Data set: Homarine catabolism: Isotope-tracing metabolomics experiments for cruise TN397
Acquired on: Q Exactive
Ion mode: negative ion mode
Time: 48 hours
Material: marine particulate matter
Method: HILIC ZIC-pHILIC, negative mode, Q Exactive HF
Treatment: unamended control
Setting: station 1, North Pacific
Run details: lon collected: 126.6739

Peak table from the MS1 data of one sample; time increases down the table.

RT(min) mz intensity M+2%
0.37 188.0937 7.5e4 -
0.37 123.9949 6.7e4 -
0.37 196.0624 6.2e4 -
0.38 61.1152 2.6e5 -
0.40 164.0460 8.0e4 -
0.40 115.0291 6.8e4 -
0.41 90.0087 3.8e5 -
0.41 61.0272 1.4e5 -
0.41 135.9701 1.3e5 -
0.41 109.0510 6.1e4 -
0.43 96.9088 3.1e5 -
0.43 238.8790 1.1e5 -
0.43 97.2062 1.0e5 -
0.43 117.0911 9.0e4 -
0.43 168.0496 8.7e4 -
0.43 122.0714 8.5e4 -
0.43 152.0458 8.4e4 -
0.43 239.1400 7.3e4 -
0.44 157.0513 4.3e5 -
0.44 159.0669 4.3e5 -
0.44 203.0934 6.6e4 -
0.44 96.8702 5.6e4 -
0.49 61.9982 1.8e5 -
0.49 259.8400 5.7e4 -
0.49 123.9966 5.1e4 -
0.51 314.8653 9.5e4 -
0.52 216.0891 1.0e5 -
0.52 87.0189 9.1e4 -
0.52 140.0456 8.1e4 -
0.52 196.9315 6.5e4 -
0.52 138.0300 6.1e4 -
0.54 119.0605 1.9e5 -
0.54 148.0621 1.4e5 -
0.54 88.9870 8.6e4 -
0.57 173.0464 8.8e4 -
0.57 99.0553 7.6e4 -
0.58 96.9774 1.4e5 -
0.58 196.8849 6.1e4 -
0.60 157.0116 7.6e4 -
0.60 138.9367 7.5e4 -
0.60 201.0780 7.4e4 -
0.62 165.0776 1.0e5 -
0.62 123.0190 8.8e4 -
0.62 171.1384 7.7e4 -
0.62 136.8909 7.4e4 -
0.63 96.9087 3.0e5 -
0.63 146.0352 1.3e5 -
0.63 213.0885 8.8e4 -
0.63 188.9388 8.3e4 -
0.64 96.0080 1.1e5 -
0.64 68.0243 6.0e4 -
0.66 183.0671 1.1e5 -
0.66 114.9350 8.9e4 -
0.66 142.0402 8.0e4 -
0.66 128.0345 7.9e4 -
0.69 95.0604 9.4e4 -
0.69 158.0717 7.7e4 -
0.69 169.0513 6.5e4 -
0.69 124.0006 5.0e4 -
0.70 96.9765 2.4e5 -
0.72 239.1400 7.9e4 -
0.72 115.0291 7.6e4 -
0.73 202.0733 1.2e5 -
0.75 97.0085 2.6e5 -
0.75 61.0047 1.0e5 -
0.77 76.9869 4.1e5 -
0.77 85.0396 7.4e4 -
0.77 228.0891 6.9e4 -
0.77 336.3278 5.9e4 -
0.77 165.0776 5.7e4 -
0.77 101.0346 5.3e4 -
0.78 61.0032 1.5e5 -
0.78 127.0504 1.2e5 -
0.78 138.0301 8.3e4 -
0.80 200.0938 1.1e5 -
0.80 164.0824 8.7e4 -
0.80 225.0893 7.3e4 -
0.80 227.0249 5.0e4 -
0.81 133.0591 8.6e4 -
0.84 61.0368 1.1e5 -
0.84 117.0911 9.5e4 -
0.84 84.0444 7.7e4 -
0.84 76.9902 5.8e4 -
0.86 90.0087 4.1e5 -
0.86 116.0244 2.3e5 -
0.86 158.0465 1.3e5 -
0.86 108.0386 1.3e5 -
0.86 161.0461 1.2e5 -
0.86 160.0622 9.9e4 -
0.86 142.0401 9.5e4 -
0.86 216.0890 6.3e4 -
0.87 122.0714 5.6e4 -
0.89 76.0029 1.4e5 -
0.89 185.0827 9.3e4 -
0.89 109.0510 8.7e4 -
0.89 120.0193 8.5e4 -
0.89 196.8849 8.0e4 -
0.89 96.0080 7.0e4 -
0.89 100.0025 6.1e4 -
0.90 117.0448 7.1e4 -
